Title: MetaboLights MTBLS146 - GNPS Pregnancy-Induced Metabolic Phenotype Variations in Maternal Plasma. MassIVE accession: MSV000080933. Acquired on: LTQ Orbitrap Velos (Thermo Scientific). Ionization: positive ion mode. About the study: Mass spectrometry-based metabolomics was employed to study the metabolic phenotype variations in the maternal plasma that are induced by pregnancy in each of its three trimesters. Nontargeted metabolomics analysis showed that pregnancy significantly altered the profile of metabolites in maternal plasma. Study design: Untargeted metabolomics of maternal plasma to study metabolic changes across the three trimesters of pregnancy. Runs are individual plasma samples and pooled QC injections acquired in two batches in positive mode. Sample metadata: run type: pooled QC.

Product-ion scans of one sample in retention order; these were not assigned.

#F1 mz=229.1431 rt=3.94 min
{"peakList": {"70.0863": 26, "101.1213": 23, "111.0869": 56, "117.1255": 14, "129.0754": 335, "141.0969": 44, "142.0849": 100, "147.0789": 376, "169.0973": 11, "170.0674": 11, "173.0715": 11, "182.9901": 25, "185.0698": 26, "187.1992": 16, "193.1105": 101, "197.0351": 23, "201.0665": 29, "201.9641": 30, "211.0975": 999, "211.7613": 31}}

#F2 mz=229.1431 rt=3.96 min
{"peakList": {"83.0953": 39, "88.0781": 49, "101.1072": 26, "102.1188": 15, "103.1138": 15, "111.0784": 58, "117.1032": 16, "129.0670": 321, "141.1019": 45, "142.0468": 109, "147.0527": 378, "169.1423": 11, "170.1430": 12, "173.1069": 16, "183.0160": 29, "185.0501": 23, "187.1018": 16, "193.0592": 129, "197.0151": 30, "201.0119": 36, "201.9521": 30, "211.0737": 999}}

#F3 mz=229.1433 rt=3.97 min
{"peakList": {"83.1074": 41, "111.0814": 64, "117.0752": 18, "129.0801": 347, "141.0966": 53, "142.0961": 107, "147.0524": 405, "170.1087": 12, "173.1769": 12, "183.0767": 31, "185.0218": 27, "187.0975": 16, "193.1101": 139, "197.0436": 30, "201.1268": 27, "201.9494": 21, "211.1239": 999, "211.9517": 13}}

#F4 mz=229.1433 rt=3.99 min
{"peakList": {"88.1140": 51, "89.1175": 14, "111.0957": 55, "117.1452": 14, "129.0775": 308, "141.0788": 42, "142.1169": 117, "147.0547": 390, "169.1447": 12, "170.0936": 12, "183.0213": 29, "185.0158": 32, "187.1352": 14, "193.1228": 137, "197.0316": 29, "201.0703": 30, "202.0358": 18, "211.1114": 999}}

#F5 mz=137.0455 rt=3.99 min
{"peakList": {"81.1087": 63, "91.0406": 54, "93.1315": 68, "95.1256": 110, "107.1102": 12, "109.0899": 235, "118.9552": 999, "120.0466": 20}}

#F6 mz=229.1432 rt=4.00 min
{"peakList": {"70.0922": 30, "71.0828": 20, "83.0833": 36, "88.1044": 49, "102.1348": 16, "111.1009": 55, "117.1349": 15, "129.0514": 304, "141.1067": 43, "142.0899": 107, "147.0532": 401, "169.1082": 11, "170.0854": 16, "183.0806": 25, "185.0346": 35, "187.0583": 12, "193.0825": 124, "197.1445": 32, "201.0428": 24, "201.9767": 20, "211.1015": 999, "211.9697": 12}}

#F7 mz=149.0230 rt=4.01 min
{"peakList": {"81.0680": 13, "103.1115": 31, "105.0144": 57, "106.1396": 14, "107.1134": 110, "117.0134": 47, "119.0943": 57, "121.0536": 999, "121.9909": 11, "131.0743": 718, "131.9699": 46, "133.1451": 23}}

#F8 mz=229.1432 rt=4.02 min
{"peakList": {"101.1134": 27, "111.1196": 68, "117.0909": 12, "124.1127": 11, "129.0816": 318, "141.1229": 40, "142.1171": 114, "145.1264": 11, "147.0585": 376, "159.1667": 10, "169.0693": 15, "183.0708": 28, "185.0165": 32, "185.9863": 11, "187.1623": 28, "193.1315": 123, "197.0524": 31, "201.1470": 33, "202.0317": 27, "211.1271": 999}}

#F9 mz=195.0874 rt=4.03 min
{"peakList": {"89.0987": 146, "110.1154": 19, "121.0991": 18, "125.1414": 14, "133.1351": 182, "135.1013": 60, "137.1135": 25, "138.0877": 999, "139.0786": 45, "149.0782": 108, "150.0323": 26, "151.0419": 237, "152.0952": 16, "153.0755": 47, "159.1475": 19, "163.1134": 43, "165.0979": 12, "166.1132": 12, "167.1243": 43, "176.2100": 19, "177.0614": 370, "177.8277": 14}}

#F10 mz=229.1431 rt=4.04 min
{"peakList": {"111.1020": 61, "129.0788": 309, "141.1192": 41, "142.1349": 104, "147.0734": 380, "159.1734": 13, "170.2194": 13, "173.1518": 17, "183.1266": 32, "185.0537": 27, "186.1631": 11, "187.1443": 13, "193.1002": 119, "197.0630": 23, "201.0783": 27, "202.0104": 16, "211.1293": 999}}

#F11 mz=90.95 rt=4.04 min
{"peakList": {"53.0521": 31, "55.9487": 51, "59.0863": 999, "61.0821": 523, "74.0444": 194}}

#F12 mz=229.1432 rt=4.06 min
{"peakList": {"70.0819": 26, "71.0207": 19, "83.0879": 41, "88.0755": 58, "101.0756": 20, "111.0661": 61, "117.1591": 16, "129.0705": 331, "141.0672": 43, "142.0946": 85, "147.0525": 380, "159.0883": 13, "169.0830": 16, "170.1430": 12, "182.9885": 33, "184.9030": 30, "187.1038": 19, "193.0897": 104, "196.9949": 30, "200.9995": 25, "202.0299": 13, "211.1169": 999}}

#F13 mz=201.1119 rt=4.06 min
{"peakList": {"71.0860": 10, "101.0917": 44, "102.1384": 21, "111.1188": 284, "119.1619": 11, "129.0637": 917, "129.9408": 10, "137.1748": 11, "141.1300": 14, "145.0869": 17, "147.0781": 70, "153.0920": 26, "155.0006": 41, "156.1006": 12, "157.0163": 75, "158.0220": 17, "159.1292": 23, "165.1786": 33, "169.1215": 59, "173.0898": 49, "183.1074": 999, "184.0134": 29}}

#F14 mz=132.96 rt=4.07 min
{"peakList": {"86.1126": 999, "87.1039": 824, "88.9773": 642, "90.0785": 44, "91.0654": 28, "97.1207": 20, "101.0964": 23, "105.0883": 99, "115.0335": 133}}

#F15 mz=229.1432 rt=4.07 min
{"peakList": {"70.0901": 32, "83.1036": 41, "88.1073": 51, "101.1250": 26, "111.0832": 60, "129.0733": 312, "141.1293": 40, "142.1027": 118, "147.0539": 375, "159.1487": 11, "169.1158": 11, "170.1340": 16, "173.1161": 13, "182.9448": 28, "185.0602": 25, "187.1429": 13, "193.0999": 120, "197.0070": 31, "201.0217": 31, "201.9999": 11, "211.0978": 999}}

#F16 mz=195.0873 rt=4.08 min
{"peakList": {"89.1040": 137, "99.0200": 10, "107.1365": 27, "121.1358": 15, "123.0781": 12, "133.1008": 163, "135.1261": 64, "137.1371": 33, "138.0901": 999, "139.0657": 37, "149.1295": 128, "150.1205": 51, "151.0453": 263, "152.0953": 16, "153.0632": 51, "159.1852": 24, "163.1233": 46, "165.0270": 12, "167.1236": 49, "177.0512": 419}}

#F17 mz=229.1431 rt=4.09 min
{"peakList": {"88.1186": 40, "101.1358": 27, "102.1257": 14, "111.0869": 52, "129.0783": 298, "141.1308": 42, "142.1389": 106, "147.0699": 392, "183.1662": 24, "185.0332": 26, "187.1350": 13, "193.1190": 120, "197.0433": 22, "200.9475": 31, "201.9777": 15, "211.1058": 999, "211.9859": 14}}

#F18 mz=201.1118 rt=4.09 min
{"peakList": {"89.0962": 12, "101.1199": 44, "102.1330": 14, "111.1205": 295, "119.0873": 11, "129.0746": 958, "129.9749": 13, "131.1072": 11, "141.1370": 16, "145.1574": 15, "147.0974": 64, "153.1066": 16, "155.0391": 36, "156.0537": 14, "157.0135": 83, "157.9978": 15, "159.1427": 33, "165.1942": 31, "169.0023": 57, "173.0907": 32, "183.1025": 999, "183.9655": 25}}

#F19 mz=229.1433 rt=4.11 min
{"peakList": {"71.0542": 13, "88.1088": 48, "111.0538": 57, "117.0807": 16, "129.0531": 313, "141.1055": 46, "142.0629": 107, "145.1856": 10, "147.0558": 387, "159.0898": 10, "169.1413": 12, "170.0710": 11, "173.1133": 16, "183.0007": 31, "185.0725": 27, "187.0512": 17, "193.0615": 113, "197.0260": 27, "201.0193": 24, "201.9822": 12, "211.0957": 999}}

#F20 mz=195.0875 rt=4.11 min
{"peakList": {"89.0904": 139, "107.1334": 27, "108.9576": 17, "110.0907": 16, "121.1191": 16, "133.1044": 187, "135.1306": 59, "137.1435": 29, "138.1180": 999, "139.0930": 39, "149.1009": 114, "150.1140": 31, "151.0126": 271, "152.0720": 21, "153.0971": 47, "159.1507": 19, "163.0208": 39, "166.1581": 15, "167.1181": 54, "177.0695": 462}}

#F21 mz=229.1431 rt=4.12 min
{"peakList": {"70.0977": 26, "83.1197": 45, "88.0963": 36, "101.1201": 22, "111.0735": 59, "117.0684": 12, "124.1168": 11, "129.0607": 310, "141.1257": 42, "142.0825": 98, "147.0704": 392, "170.1244": 14, "183.0790": 23, "185.1398": 26, "187.1234": 14, "193.1100": 109, "197.0301": 28, "201.0241": 20, "202.0140": 12, "211.1393": 999}}

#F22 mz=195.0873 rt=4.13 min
{"peakList": {"107.1390": 29, "133.1593": 195, "135.1619": 68, "137.1106": 28, "138.1037": 999, "139.0896": 41, "148.0613": 10, "149.0927": 117, "151.0799": 269, "153.1054": 43, "159.1039": 17, "163.0867": 42, "165.1727": 15, "166.1415": 23, "167.1083": 53, "176.1850": 23, "177.0713": 440}}

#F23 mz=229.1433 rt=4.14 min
{"peakList": {"70.0967": 26, "88.1212": 57, "129.1105": 321, "141.1163": 44, "142.0966": 105, "147.0832": 384, "170.1483": 12, "183.0531": 26, "184.2376": 10, "185.1130": 28, "187.1436": 17, "193.1155": 113, "197.1337": 26, "201.1172": 27, "211.1312": 999, "212.0372": 10}}

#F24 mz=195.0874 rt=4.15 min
{"peakList": {"89.1107": 134, "108.9476": 20, "133.1233": 175, "135.1286": 69, "137.1139": 25, "138.0868": 999, "139.0777": 37, "149.1068": 123, "150.1026": 34, "151.0300": 281, "152.1045": 19, "153.0891": 46, "163.0559": 43, "165.0174": 13, "166.1824": 20, "167.0960": 52, "176.1737": 28, "177.0541": 432}}

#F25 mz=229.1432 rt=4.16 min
{"peakList": {"83.0620": 38, "88.1092": 31, "101.1224": 33, "111.0922": 59, "117.1274": 16, "124.0945": 10, "129.0766": 295, "141.1223": 41, "142.1220": 106, "147.0799": 369, "168.8740": 11, "170.0925": 11, "173.1615": 13, "183.0022": 26, "185.0327": 23, "187.0493": 12, "193.1128": 115, "197.0949": 23, "201.0073": 25, "201.9942": 12, "211.1291": 999}}

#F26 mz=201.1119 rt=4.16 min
{"peakList": {"70.0907": 10, "101.0722": 46, "111.0809": 294, "129.0638": 971, "129.9951": 15, "141.0176": 13, "145.0837": 22, "147.0342": 66, "153.0699": 19, "155.0224": 33, "156.9910": 72, "158.0813": 12, "159.0600": 26, "165.0824": 30, "169.0117": 58, "173.0741": 35, "183.0784": 999, "183.8514": 38}}

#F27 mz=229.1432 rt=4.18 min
{"peakList": {"70.0688": 26, "71.1030": 14, "88.1172": 46, "101.0824": 28, "111.0816": 55, "117.0921": 17, "129.0818": 305, "141.1321": 39, "142.1182": 101, "147.0923": 352, "169.0201": 12, "170.1469": 12, "173.1471": 13, "183.1150": 28, "185.0908": 30, "186.0730": 12, "187.1711": 17, "193.1111": 115, "197.0054": 21, "200.9844": 24, "211.1268": 999, "212.0696": 10}}

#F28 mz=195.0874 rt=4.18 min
{"peakList": {"89.1108": 151, "110.1430": 16, "125.1051": 14, "133.1161": 186, "135.1192": 75, "137.1683": 34, "138.0854": 999, "139.0842": 52, "149.0991": 115, "150.1443": 34, "151.0476": 265, "152.1688": 17, "153.0832": 48, "159.0644": 16, "163.0111": 52, "165.0043": 14, "166.1536": 23, "167.0799": 55, "177.0900": 434}}

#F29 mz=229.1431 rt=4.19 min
{"peakList": {"70.0981": 26, "88.1167": 50, "101.1119": 22, "111.1061": 65, "117.0863": 21, "124.1145": 13, "129.0765": 287, "141.0907": 46, "142.1133": 126, "147.0581": 370, "159.1490": 12, "170.0407": 15, "173.1616": 13, "183.0227": 24, "184.1137": 12, "185.0063": 36, "187.0899": 17, "193.0785": 114, "197.0915": 27, "201.0368": 25, "201.9888": 10, "211.1017": 999}}

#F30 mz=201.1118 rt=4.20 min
{"peakList": {"70.0999": 12, "88.1167": 72, "101.1119": 42, "111.0795": 282, "119.1347": 10, "127.1133": 12, "129.0697": 959, "130.0433": 11, "141.0824": 13, "145.0853": 28, "147.0754": 62, "153.1574": 21, "155.0175": 40, "156.9641": 80, "158.0121": 14, "159.1005": 27, "165.0415": 30, "169.0261": 55, "173.1283": 35, "183.0805": 999, "183.9657": 16}}

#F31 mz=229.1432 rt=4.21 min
{"peakList": {"83.1025": 36, "88.1169": 47, "111.1013": 55, "117.1064": 18, "124.1556": 10, "129.1030": 307, "141.1559": 41, "142.1364": 98, "147.0983": 353, "170.1448": 12, "173.1138": 13, "183.0412": 33, "185.0356": 23, "187.0963": 14, "193.1260": 121, "196.9739": 23, "201.0480": 28, "211.1268": 999, "212.1171": 13}}

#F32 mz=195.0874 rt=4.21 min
{"peakList": {"89.0999": 128, "107.1355": 25, "109.0572": 19, "125.1550": 15, "133.1230": 166, "135.0953": 64, "137.0896": 25, "138.0817": 999, "139.0392": 52, "149.0739": 115, "150.0796": 34, "151.0009": 230, "152.0615": 22, "153.0621": 39, "159.0373": 21, "163.0594": 50, "166.1239": 26, "167.1035": 55, "176.2159": 23, "177.0580": 414}}

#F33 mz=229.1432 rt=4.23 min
{"peakList": {"71.1000": 16, "111.1084": 65, "129.0849": 319, "141.1237": 46, "142.1109": 121, "147.0888": 377, "168.9903": 13, "170.1770": 11, "183.0894": 27, "185.0930": 22, "193.1543": 127, "197.0173": 27, "201.1371": 23, "211.1354": 999, "211.8062": 51}}

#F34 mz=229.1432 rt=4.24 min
{"peakList": {"70.0837": 24, "71.0827": 21, "101.1071": 22, "102.1120": 14, "111.1073": 51, "117.1266": 13, "129.1027": 308, "141.1250": 42, "142.1120": 92, "147.0984": 369, "169.1049": 14, "173.2213": 10, "183.0430": 27, "185.0319": 31, "187.0520": 14, "193.1121": 125, "197.0269": 33, "201.0141": 24, "211.1308": 999}}

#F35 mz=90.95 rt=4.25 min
{"peakList": {"55.9486": 26, "58.9615": 441, "61.0637": 259, "63.0908": 197, "73.0670": 999, "74.0065": 176, "75.0437": 150, "79.1031": 36}}

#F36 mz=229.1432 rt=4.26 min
{"peakList": {"71.1026": 16, "83.1067": 43, "88.1203": 52, "102.0982": 15, "111.0577": 64, "129.0497": 299, "141.1243": 41, "142.1025": 99, "147.0466": 350, "159.1505": 14, "169.0327": 12, "173.1113": 10, "182.9819": 29, "185.0275": 30, "187.0783": 19, "193.0731": 109, "197.0771": 26, "201.0631": 19, "211.1267": 999}}

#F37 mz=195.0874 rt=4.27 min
{"peakList": {"81.1100": 15, "89.1038": 129, "109.1478": 16, "111.1299": 16, "125.0629": 14, "133.0994": 153, "135.1466": 66, "137.1191": 35, "138.0958": 999, "139.0694": 42, "149.0988": 124, "150.0914": 31, "151.0060": 276, "152.0448": 21, "153.0762": 52, "159.0607": 19, "163.0590": 49, "165.0584": 16, "166.1559": 19, "167.1239": 61, "176.1269": 26, "177.0436": 482}}

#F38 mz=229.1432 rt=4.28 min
{"peakList": {"102.1303": 11, "111.0977": 58, "129.1168": 333, "141.1316": 41, "142.1559": 113, "147.1113": 391, "159.1432": 13, "169.1363": 14, "183.0321": 29, "185.0919": 24, "193.1313": 123, "197.1042": 30, "201.1487": 31, "211.1443": 999}}

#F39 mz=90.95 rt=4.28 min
{"peakList": {"57.0751": 91, "58.0385": 90, "59.0614": 999, "60.0787": 125, "72.0801": 508, "74.0498": 92, "75.1008": 32, "79.0604": 119}}

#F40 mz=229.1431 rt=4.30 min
{"peakList": {"88.1250": 48, "111.1201": 57, "129.1112": 324, "141.1685": 44, "142.1296": 116, "147.1116": 391, "169.1611": 12, "183.0595": 24, "185.0479": 29, "187.1608": 14, "193.1734": 103, "197.0402": 34, "201.1240": 24, "211.1371": 999, "212.0055": 17}}

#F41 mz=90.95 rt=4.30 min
{"peakList": {"56.0386": 11, "63.9861": 12, "73.0139": 999, "74.0825": 162, "75.0228": 15, "79.9853": 14, "81.0667": 24, "81.9728": 17}}

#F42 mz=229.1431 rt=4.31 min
{"peakList": {"71.0564": 17, "88.1228": 51, "103.1201": 11, "111.0598": 62, "117.0847": 11, "129.0592": 286, "141.1076": 37, "142.0999": 106, "147.0618": 339, "159.1421": 12, "169.0770": 14, "173.1436": 13, "183.0068": 25, "185.0160": 22, "187.1693": 10, "193.1133": 127, "197.0557": 26, "201.0719": 25, "211.1099": 999, "211.9969": 11}}

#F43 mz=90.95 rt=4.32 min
{"peakList": {"55.0500": 14, "59.0488": 415, "60.0892": 19, "61.0584": 287, "73.0830": 999, "74.0527": 203, "79.0641": 16}}

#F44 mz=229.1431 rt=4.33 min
{"peakList": {"70.0955": 31, "83.0923": 36, "88.0860": 45, "101.0974": 28, "103.1384": 13, "111.0399": 61, "117.0715": 12, "129.0768": 329, "141.0972": 38, "142.0746": 102, "147.0498": 385, "170.1813": 13, "182.9572": 27, "184.1890": 11, "184.9914": 32, "187.0287": 15, "193.0978": 114, "197.0374": 30, "201.0939": 25, "211.0833": 999, "211.7986": 38}}

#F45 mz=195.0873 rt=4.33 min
{"peakList": {"95.0854": 12, "107.1228": 27, "121.1279": 22, "133.1358": 170, "135.1168": 78, "137.1049": 27, "138.0988": 999, "139.0637": 37, "149.0993": 119, "150.0990": 44, "151.0226": 260, "152.0338": 20, "153.0821": 49, "159.2026": 18, "163.0972": 45, "165.0469": 13, "166.1649": 19, "167.1748": 56, "177.0341": 468}}

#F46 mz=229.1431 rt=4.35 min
{"peakList": {"71.1036": 20, "83.0965": 34, "88.1041": 41, "89.0827": 16, "103.1051": 16, "111.0618": 60, "117.1342": 11, "129.0928": 305, "141.1311": 38, "142.1083": 101, "147.0467": 359, "169.1618": 16, "173.1486": 16, "182.9892": 23, "184.9939": 22, "187.1270": 15, "193.1075": 116, "197.0049": 30, "201.0422": 32, "211.0989": 999}}

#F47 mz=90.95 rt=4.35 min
{"peakList": {"59.0468": 532, "61.0661": 180, "73.0450": 999, "73.9515": 132}}

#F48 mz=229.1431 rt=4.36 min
{"peakList": {"70.0715": 29, "83.1039": 45, "88.0988": 52, "101.0764": 18, "102.1192": 12, "111.0833": 56, "117.0664": 16, "129.0915": 328, "141.0795": 44, "142.0837": 109, "147.0323": 381, "169.1349": 16, "170.1763": 11, "182.9677": 33, "185.0500": 27, "187.0795": 13, "193.1001": 128, "197.1104": 25, "201.0468": 25, "211.0711": 999, "212.0433": 12}}

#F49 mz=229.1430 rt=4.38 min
{"peakList": {"71.0705": 14, "83.0947": 44, "88.1154": 61, "101.1138": 29, "102.1039": 13, "111.0483": 54, "117.0805": 15, "129.0689": 314, "141.0731": 42, "142.0916": 104, "147.0463": 344, "159.0908": 11, "169.0838": 16, "173.2074": 11, "182.9886": 29, "185.1351": 27, "187.1392": 12, "193.1857": 119, "196.9705": 26, "201.0702": 26, "211.1097": 999}}

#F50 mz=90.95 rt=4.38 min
{"peakList": {"55.0236": 65, "59.0646": 418, "73.0711": 999, "74.0420": 112, "79.0914": 25}}

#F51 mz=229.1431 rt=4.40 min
{"peakList": {"71.0967": 20, "83.0822": 43, "88.1019": 41, "101.1253": 21, "111.0924": 56, "124.1012": 11, "129.0739": 306, "141.1259": 56, "142.0959": 96, "147.0568": 383, "159.1560": 10, "169.0392": 13, "173.1894": 13, "183.0527": 29, "185.0441": 26, "187.0973": 19, "193.0919": 119, "196.9197": 29, "200.9962": 24, "211.1529": 999}}

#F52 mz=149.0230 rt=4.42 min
{"peakList": {"79.0952": 10, "81.0871": 16, "93.1269": 55, "103.0591": 17, "105.0647": 50, "106.0854": 19, "107.1171": 104, "113.1179": 14, "117.0760": 42, "118.9820": 46, "121.0026": 999, "122.0163": 15, "130.1569": 11, "131.0478": 737, "131.9309": 53, "133.0179": 43}}

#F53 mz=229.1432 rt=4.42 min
{"peakList": {"71.0948": 19, "83.0908": 42, "101.1339": 27, "102.1412": 14, "111.1193": 61, "117.1539": 13, "124.1275": 11, "129.0865": 324, "141.0656": 36, "142.1307": 90, "147.1038": 407, "159.0854": 10, "169.0261": 14, "170.1665": 13, "173.1827": 13, "183.0523": 25, "185.1027": 36, "187.0769": 18, "193.1001": 124, "197.0148": 31, "201.0635": 24, "211.1488": 999}}

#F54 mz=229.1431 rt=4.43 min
{"peakList": {"101.1275": 23, "129.0792": 325, "141.0969": 38, "142.1212": 102, "147.0824": 386, "170.1219": 10, "182.9859": 28, "184.8399": 34, "187.1877": 18, "193.1046": 134, "196.9882": 25, "200.9993": 25, "211.1469": 999}}

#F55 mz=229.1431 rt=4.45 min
{"peakList": {"70.0939": 26, "71.1049": 17, "83.1018": 39, "111.0915": 58, "124.1360": 13, "129.0841": 307, "141.0795": 45, "142.0973": 113, "147.0876": 373, "169.0303": 13, "170.1875": 12, "173.1041": 15, "183.0212": 21, "184.9780": 30, "187.0747": 20, "193.1079": 140, "197.1149": 15, "200.8706": 21, "211.1012": 999, "211.9430": 14}}

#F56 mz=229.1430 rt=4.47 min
{"peakList": {"71.0949": 16, "89.1174": 10, "101.1244": 22, "103.1429": 12, "111.1367": 61, "129.1043": 305, "141.1393": 47, "142.1517": 90, "147.0741": 392, "169.0576": 12, "173.1953": 12, "183.0394": 28, "185.0500": 26, "187.0964": 20, "193.1930": 118, "197.1301": 20, "201.1147": 23, "211.1803": 999}}

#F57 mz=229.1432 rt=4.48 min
{"peakList": {"101.1344": 25, "111.1030": 47, "117.1460": 16, "129.1342": 305, "141.1396": 46, "142.1513": 101, "147.0962": 373, "169.1955": 14, "170.1047": 12, "173.1179": 13, "183.0117": 23, "185.0662": 28, "187.0813": 10, "193.1575": 128, "197.0712": 22, "201.0664": 16, "211.1798": 999}}

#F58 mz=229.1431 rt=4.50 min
{"peakList": {"70.1044": 28, "101.1148": 24, "111.1066": 50, "129.0949": 303, "141.1252": 44, "142.1307": 105, "147.0745": 367, "169.0653": 11, "173.1853": 10, "183.1013": 27, "185.0624": 30, "186.1027": 13, "187.1096": 15, "193.1367": 120, "197.0981": 20, "201.0761": 24, "211.1297": 999, "212.0144": 12}}

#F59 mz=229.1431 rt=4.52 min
{"peakList": {"70.0901": 24, "83.1071": 37, "88.0799": 51, "89.1110": 11, "101.0949": 25, "102.1306": 13, "111.0684": 46, "117.0907": 12, "129.0576": 296, "141.1156": 35, "142.1154": 94, "147.0687": 389, "169.0250": 10, "170.1005": 13, "182.9750": 27, "185.0244": 28, "187.0964": 18, "193.0881": 130, "197.0439": 27, "201.1568": 23, "211.1268": 999}}

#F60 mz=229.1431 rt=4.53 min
{"peakList": {"70.0930": 30, "88.1143": 53, "101.0787": 24, "111.0769": 63, "117.0912": 16, "129.0685": 346, "141.1616": 42, "142.0920": 110, "147.0688": 404, "169.1468": 15, "170.1173": 10, "183.0255": 25, "185.0367": 29, "187.1604": 20, "193.0762": 136, "197.0451": 26, "201.0440": 22, "211.1297": 999, "211.9983": 12}}
